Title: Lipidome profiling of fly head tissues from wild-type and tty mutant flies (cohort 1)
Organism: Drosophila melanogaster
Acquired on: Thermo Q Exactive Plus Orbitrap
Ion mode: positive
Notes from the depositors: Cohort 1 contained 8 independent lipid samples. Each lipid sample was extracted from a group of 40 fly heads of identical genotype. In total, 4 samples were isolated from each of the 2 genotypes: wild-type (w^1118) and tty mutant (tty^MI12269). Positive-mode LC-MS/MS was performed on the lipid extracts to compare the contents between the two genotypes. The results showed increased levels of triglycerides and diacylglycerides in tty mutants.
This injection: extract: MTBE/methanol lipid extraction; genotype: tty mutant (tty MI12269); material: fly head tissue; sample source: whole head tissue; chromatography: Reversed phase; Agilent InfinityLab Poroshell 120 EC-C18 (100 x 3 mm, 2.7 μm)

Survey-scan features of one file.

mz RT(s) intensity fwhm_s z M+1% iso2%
760.218 852 1.9e6 10 - - -
752.556 852 1.7e6 18 1 53 -
567.498 852 1.7e6 10 1 42 12
718.575 852 1.1e6 12 - - -
568.567 853 1.9e6 12 - - -
550.491 854 1.4e6 11 - - -
761.219 854 9.3e5 11 1 41 -
758.221 854 3.9e6 10 1 63 -
772.585 855 8.5e6 14 - - -
748.620 855 8.9e5 12 1 49 -
572.525 856 9.6e5 11 1 40 11
569.570 856 8.4e5 12 1 24 -
610.540 857 3.2e7 11 1 41 9
756.590 857 2.7e7 13 1 48 13
773.588 857 4.1e6 13 - - -
565.567 857 9.4e5 12 1 46 -
580.566 858 1.4e6 11 - - -
698.255 858 1.3e6 11 1 55 34
624.520 858 5.3e6 11 1 41 10
706.575 859 4.5e6 12 1 45 14
575.504 859 1.2e6 12 - - -
574.556 860 9.2e5 11 1 51 -
672.520 861 1.1e6 12 1 42 17
732.589 861 7.6e7 12 1 41 10
598.541 861 6.9e6 12 1 39 9
605.585 861 1.6e6 10 1 38 9
790.633 861 1.3e6 12 1 62 -
638.561 861 1.1e6 10 - - -
754.573 862 9.2e5 12 1 41 -
745.621 862 8.9e5 12 - - -
636.556 863 1.2e7 11 1 42 -
612.521 864 1.3e6 10 - - -
748.585 865 1.3e6 9 - - -
774.600 865 6.4e6 12 - - -
832.240 865 2.3e6 10 1 71 56
624.556 865 2.3e6 16 - - -
650.535 865 2.0e6 11 1 44 11
816.648 865 1.3e6 11 1 64 -
758.605 868 4.6e7 11 1 47 12
594.582 868 8.7e6 11 1 41 8
586.541 868 3.1e6 10 - - -
775.604 868 3.0e6 13 1 27 -
576.571 868 2.0e6 11 1 44 10
698.535 868 8.3e5 11 1 52 -
600.520 869 1.3e6 10 1 44 -
587.544 869 1.2e6 10 1 19 -
638.536 869 1.2e6 11 - - -
595.530 870 1.7e6 10 1 41 -
640.588 870 1.1e6 9 - - -
371.315 870 1.0e6 63 1 28 -
577.519 871 3.4e6 10 - - -
617.511 871 1.2e6 9 - - -
625.560 871 1.0e6 15 - - -
612.556 873 5.9e7 10 1 42 9
626.535 873 1.7e7 10 1 43 -
339.289 873 3.4e6 12 1 26 3
313.274 873 3.1e6 10 - - -
578.523 873 1.3e6 11 1 24 5
906.259 873 1.2e6 10 - - -
596.598 874 1.1e6 11 - - -
907.260 874 1.0e6 10 1 71 -
726.625 875 1.6e6 13 1 48 12
628.542 875 1.5e6 9 - - -
782.650 875 8.9e5 11 1 43 -
638.572 876 1.6e7 10 1 43 9
734.607 876 3.2e6 11 1 48 14
761.625 876 3.1e6 12 - - -
614.536 876 1.2e6 10 - - -
747.475 876 8.6e5 12 - - -
652.551 878 7.1e6 10 1 46 8
760.621 878 6.1e6 11 - - -
626.571 878 4.2e6 11 1 42 -
746.472 878 1.4e6 11 - - -
762.628 878 8.2e5 12 - - -
752.640 879 1.7e6 13 - - -
700.551 881 3.4e6 10 1 47 12
753.643 881 8.9e5 14 - - -
548.504 882 4.1e6 10 1 37 8
640.551 882 3.6e6 11 1 44 10
599.504 882 1.4e6 22 - - -
728.640 882 8.5e5 10 1 47 -
573.488 882 8.2e5 25 - - -
678.567 883 1.5e6 11 - - -
391.284 884 1.0e6 64 - - -
766.655 885 8.5e5 15 1 52 -
778.655 885 1.1e6 13 - - -
628.551 886 1.7e6 12 1 43 9
667.570 886 1.4e6 11 1 21 -
614.572 886 1.3e6 10 1 45 -
784.666 886 1.0e6 11 - - -
640.588 888 3.4e6 10 1 46 -
754.655 888 3.1e6 11 1 48 -
666.567 888 3.1e6 12 - - -
654.567 890 1.8e7 10 1 44 10
724.609 890 8.3e5 12 1 48 -
693.586 891 9.3e5 12 1 19 -
692.582 893 2.0e6 13 - - -
642.567 893 1.6e6 11 1 44 -
680.582 894 7.3e6 11 1 47 7
780.671 894 2.8e6 13 1 53 -
548.540 895 1.5e6 10 - - -
850.534 895 1.2e6 10 1 79 24
668.582 896 8.0e6 10 - - -
806.687 896 1.8e6 13 1 60 -
684.614 896 1.2e6 5 1 47 -
669.586 897 3.8e6 10 1 21 4
656.582 899 4.2e7 9 1 42 10
726.661 899 1.8e6 11 1 50 14
362.225 899 1.0e6 95 - - -
706.598 900 4.3e6 11 1 55 10
740.676 901 2.0e6 18 1 52 14
710.630 902 1.3e6 6 - - -
782.687 902 2.6e6 11 1 54 -
694.598 903 7.9e6 12 1 48 -
378.248 904 1.9e6 101 - - -
682.598 905 6.1e7 10 1 46 11
670.598 905 1.0e7 9 1 44 11
808.702 905 3.9e6 11 1 54 -
766.692 905 3.6e6 14 1 59 16
752.676 905 2.9e6 10 1 53 -
732.613 905 1.4e6 10 1 45 -
752.640 905 1.3e6 11 1 52 -
721.617 905 2.2e6 12 1 13 -
736.645 905 9.7e5 6 - - -
814.670 907 1.1e7 8 1 59 19
720.613 907 4.4e6 11 - - -
778.692 907 2.2e6 10 1 58 -
708.613 908 4.7e7 9 1 48 11
834.718 908 2.8e6 10 1 54 -
793.711 908 1.4e6 13 1 29 -
696.613 909 2.2e7 9 1 46 11
792.707 909 2.7e6 13 - - -
712.645 910 2.7e6 3 1 62 18
689.569 911 1.3e6 9 - - -
745.595 911 1.2e6 8 - - -
684.614 912 2.2e8 10 1 46 11
734.629 912 1.6e7 11 1 50 11
754.691 912 1.2e7 11 - - -
439.378 912 2.6e6 11 - - -
768.707 913 1.8e7 11 - - -
744.592 913 2.2e6 9 - - -
860.734 913 9.6e5 11 1 63 -
769.710 914 9.4e6 11 1 30 -
755.695 914 6.2e6 11 1 27 -
738.661 914 1.5e6 4 1 70 -
722.629 915 1.4e7 12 1 55 13
810.718 915 1.4e6 11 1 58 14
760.644 916 3.3e6 11 1 53 -
836.734 917 2.6e6 11 1 59 -
715.584 917 1.2e6 11 1 54 -
710.629 919 2.1e8 10 1 50 -
780.707 919 1.0e7 11 1 51 -
713.637 919 4.3e6 8 - - -
698.629 919 3.1e7 9 1 50 12
794.723 919 1.6e7 10 1 54 16
748.644 919 5.3e6 10 1 51 -
862.749 919 1.5e6 10 1 55 -
465.394 919 1.4e6 12 - - -
786.660 919 1.2e6 8 - - -
736.644 921 1.3e8 9 1 50 -
806.723 921 5.3e6 9 1 55 -
821.742 921 4.7e6 9 - - -
739.652 921 2.5e6 6 - - -
820.738 922 8.0e6 9 - - -
774.660 922 1.9e6 9 1 48 -
762.660 923 4.8e7 8 1 53 -
724.644 923 3.9e7 9 1 50 12
847.757 923 1.3e6 10 - - -
833.742 923 1.0e6 7 - - -
740.676 924 2.3e6 2 1 52 20
764.666 924 6.4e6 6 1 16 2
832.739 924 1.5e6 9 - - -
846.754 925 2.2e6 10 - - -
750.660 925 1.9e7 11 1 52 -
717.599 925 1.3e6 8 - - -
463.346 925 8.4e5 6 - - -
712.645 926 3.4e8 9 1 48 12
782.723 926 2.2e7 9 1 52 14
467.409 927 6.7e6 10 1 37 7
766.692 927 1.3e6 3 - - -
796.738 927 3.6e7 10 1 55 17
788.676 927 1.1e7 11 1 54 15
752.665 927 2.6e6 7 - - -
799.749 928 1.4e6 8 1 15 -
738.660 929 3.2e8 11 - - -
808.738 929 1.5e7 12 - - -
810.745 929 1.8e6 6 - - -
739.663 931 1.6e8 11 - - -
809.742 931 8.9e6 12 - - -
776.676 931 8.5e6 13 1 57 13
741.668 931 7.8e6 10 1 12 -
493.425 931 2.7e6 14 1 39 10
743.616 931 1.2e6 12 1 47 -
814.691 932 2.1e6 11 1 59 -
822.754 932 2.7e7 12 1 56 -
825.764 933 9.1e5 10 - - -
767.684 934 5.3e6 8 - - -
803.694 934 1.8e6 10 1 28 -
726.661 935 2.9e7 10 1 49 13
764.676 936 2.1e8 10 1 54 -
848.769 936 1.6e7 10 1 59 -
795.628 936 1.8e6 8 1 66 36
790.691 936 1.2e8 9 1 55 -
752.676 936 4.6e7 9 1 53 13
812.655 936 1.5e7 8 1 58 16
834.754 936 9.4e6 10 1 60 -
874.785 936 6.4e6 8 1 60 -
860.770 936 3.8e6 9 - - -
802.691 936 3.7e6 9 - - -
793.699 936 3.1e6 7 1 17 -
519.441 936 1.0e6 9 1 27 -
769.631 936 9.4e5 9 1 49 -
861.773 938 2.2e6 9 - - -
778.691 939 3.4e7 9 1 57 15
886.785 939 1.0e6 5 1 63 -
819.716 939 9.5e5 5 - - -
900.801 940 1.2e6 8 1 86 -
816.707 940 2.9e7 8 1 58 -
810.754 941 1.2e7 9 1 58 18
740.676 941 1.9e8 8 1 50 14
824.770 941 2.2e7 9 1 56 16
495.441 941 4.7e6 9 1 33 5
804.707 943 1.2e7 14 1 63 -
842.723 943 5.2e6 10 1 54 -
766.692 943 3.0e8 12 1 54 15
771.647 943 8.8e5 14 1 61 -
836.770 944 1.6e7 12 1 55 -
851.789 944 1.6e7 13 - - -
521.456 945 2.7e6 15 1 44 10
850.785 945 2.5e7 13 - - -
796.720 947 1.2e6 10 - - -
756.699 948 1.6e6 13 - - -
862.785 950 1.1e7 12 1 63 -
792.707 950 2.5e8 12 1 54 -
830.722 950 3.2e6 13 1 62 -
547.472 950 1.4e6 12 1 45 -
795.716 951 7.4e6 10 - - -
818.723 951 1.7e8 10 1 59 -
876.801 951 2.0e7 12 1 63 -
754.692 951 1.3e7 11 1 46 -
822.736 951 8.4e5 8 1 22 -
889.804 952 3.5e6 11 - - -
797.662 952 1.0e6 12 1 48 -
780.708 954 4.3e7 10 1 56 15
888.801 954 5.7e6 9 - - -
821.731 954 5.6e6 9 - - -
902.817 954 1.0e7 9 1 63 -
914.817 955 1.4e6 8 1 74 -
844.738 956 5.4e7 9 1 60 -
806.723 956 4.5e7 9 1 56 16
928.833 956 2.4e6 8 1 65 -
839.789 956 2.5e6 10 - - -
871.758 957 4.5e6 8 - - -
768.708 958 5.1e7 9 1 55 16
852.801 958 6.6e6 9 1 61 19
523.472 958 1.1e6 8 1 35 -
840.791 958 8.3e5 10 1 21 -
838.786 958 4.5e6 8 - - -
880.717 958 1.2e6 10 1 73 20
864.801 959 1.9e7 11 1 63 21
832.738 959 1.5e7 11 1 56 -
870.754 959 7.2e6 8 - - -
799.678 959 1.3e6 8 1 45 -
794.723 959 3.2e8 9 1 54 15
878.817 959 3.1e7 12 1 58 20
549.488 960 2.6e6 12 - - -
881.826 961 1.4e6 11 1 19 -
820.739 963 2.9e8 13 1 58 -
890.817 963 1.3e7 14 1 66 -
550.491 963 1.2e6 12 1 19 -
825.693 964 8.8e5 15 1 63 -
904.832 968 1.9e7 15 1 65 -
782.724 968 4.5e6 14 1 56 15
859.757 968 1.6e6 18 - - -
846.754 971 1.4e8 12 1 58 -
930.848 971 8.4e6 11 1 60 -
858.754 971 2.5e6 18 - - -
956.864 971 1.5e6 8 - - -
916.832 971 5.0e6 11 1 64 -
808.739 972 4.6e7 10 1 55 16
834.754 972 4.4e7 9 1 57 -
872.770 972 3.6e7 9 1 64 -
942.848 972 1.1e6 8 1 79 -
367.336 972 9.1e5 10 1 25 -
957.867 972 1.1e6 8 - - -
379.336 972 1.0e6 9 - - -
860.769 974 1.1e7 9 1 66 -
898.785 974 2.8e6 8 1 67 23
881.836 974 1.5e6 7 1 33 -
867.821 974 9.7e5 7 - - -
797.743 975 8.4e6 8 1 29 7
829.798 975 2.7e6 10 - - -
892.832 977 1.8e7 11 1 64 -
830.801 977 1.6e6 9 1 28 -
822.755 977 2.6e8 11 1 57 17
906.848 977 2.7e7 13 1 63 21
827.709 978 1.3e6 10 1 59 20
932.864 982 1.6e7 15 1 69 -
919.851 982 7.0e6 15 - - -
848.770 983 2.1e8 15 1 60 -
918.848 984 1.1e7 15 - - -
811.759 985 1.3e6 15 - - -
853.725 987 9.2e5 16 1 59 -
874.785 988 8.0e7 11 1 64 -
836.770 988 4.5e7 11 1 58 16
958.880 988 4.5e6 11 1 67 -
810.756 988 2.2e6 13 - - -
887.789 988 1.1e6 11 - - -
944.864 989 3.6e6 11 1 62 -
886.785 990 1.7e6 12 - - -
839.780 990 1.6e6 11 1 21 -
862.785 990 3.1e7 9 1 61 -
900.801 990 9.1e6 9 1 68 -
462.342 991 2.7e6 213 - - -
367.336 991 7.2e6 9 1 29 4
888.801 991 4.3e6 20 1 62 -
638.587 992 9.2e5 9 1 41 -
825.774 994 4.6e6 10 1 33 6
850.786 996 1.6e8 12 1 59 18
650.587 996 1.2e6 10 - - -
934.879 997 1.5e7 11 1 64 22
920.864 997 1.0e7 12 1 68 23
855.740 997 1.1e6 13 - - -
577.519 998 1.4e6 15 - - -
960.895 1001 9.0e6 11 1 69 26
676.603 1001 1.4e6 12 1 52 12
876.801 1001 1.4e8 12 1 61 21
946.879 1002 6.6e6 12 1 66 -
377.320 1002 1.0e6 16 1 39 -
948.893 1003 2.1e6 27 1 67 -
902.816 1004 9.7e6 13 - - -
867.810 1004 1.1e6 13 - - -
881.756 1004 9.6e5 14 - - -
839.790 1005 9.4e5 12 - - -
652.603 1005 8.3e5 13 1 49 -
864.801 1006 2.6e7 12 1 62 18
903.820 1006 6.1e6 13 - - -
890.816 1009 9.3e6 13 1 62 -
808.775 1010 1.6e6 9 1 60 21
834.791 1012 3.6e6 10 1 60 15
916.832 1013 1.1e6 17 1 68 -
367.336 1015 4.4e7 10 1 30 4
666.618 1015 1.0e7 10 1 51 12
649.592 1015 5.0e6 10 1 47 -
448.327 1015 2.6e6 359 1 30 -
860.806 1015 2.5e6 11 1 63 16
853.805 1015 2.1e6 10 1 31 9
962.911 1016 1.9e6 11 - - -
878.816 1017 3.9e7 10 1 60 19
680.624 1017 1.7e6 8 1 14 -
661.592 1018 3.0e6 12 1 51 -
381.343 1018 1.8e6 10 1 10 -
963.914 1018 1.4e6 10 - - -
678.618 1019 1.6e7 11 1 54 -
379.336 1022 4.6e7 11 1 31 -
904.832 1022 1.2e7 12 1 63 -
930.848 1024 2.4e6 13 1 63 -
383.367 1024 1.5e6 12 1 34 -
893.836 1026 3.8e6 13 - - -
381.351 1028 4.0e7 13 1 31 4
892.832 1028 5.9e6 13 - - -
894.839 1028 1.2e6 12 1 24 -
681.637 1028 5.7e6 13 1 25 4
663.608 1028 5.5e6 11 - - -
680.634 1030 1.1e7 14 - - -
664.611 1031 2.8e6 11 1 25 -
397.383 1031 2.6e6 11 1 31 6
836.806 1031 2.2e6 9 1 59 21
918.848 1031 2.0e6 15 - - -
685.589 1031 9.5e5 10 1 50 14
862.822 1033 3.3e6 11 1 62 22
369.352 1038 5.8e7 11 1 30 4
888.838 1038 1.8e6 11 1 64 22
880.833 1038 1.3e6 11 1 60 18
675.678 1038 2.5e7 10 1 50 12
395.367 1038 2.9e6 12 1 31 -
694.649 1038 1.9e6 11 1 48 14
674.672 1038 1.6e6 10 - - -
906.848 1040 8.8e6 11 - - -
907.852 1041 5.7e6 11 1 31 -
932.864 1042 5.7e6 12 1 64 22
958.880 1048 2.3e6 12 1 66 -
383.367 1052 1.2e7 11 1 31 5
682.650 1052 3.9e6 10 1 53 13
920.864 1052 1.2e6 13 1 65 21
665.623 1052 9.4e5 10 1 40 6
865.841 1054 8.7e5 10 1 32 -
946.880 1056 9.5e5 16 1 76 -
864.837 1056 1.4e6 10 - - -
890.853 1057 1.5e6 11 1 65 22
397.383 1060 1.5e7 10 1 31 5
696.665 1060 6.2e6 10 1 52 14
960.895 1066 3.5e6 12 1 70 24
934.880 1066 2.9e6 11 1 69 24
986.911 1068 1.8e6 13 1 71 28
391.284 1086 8.3e5 323 - - -
1195.125 1090 1.8e6 11 1 89 40
962.911 1093 9.7e5 12 1 69 -
988.927 1095 1.3e6 13 1 66 25
383.204 1305 1.2e6 264 - - -
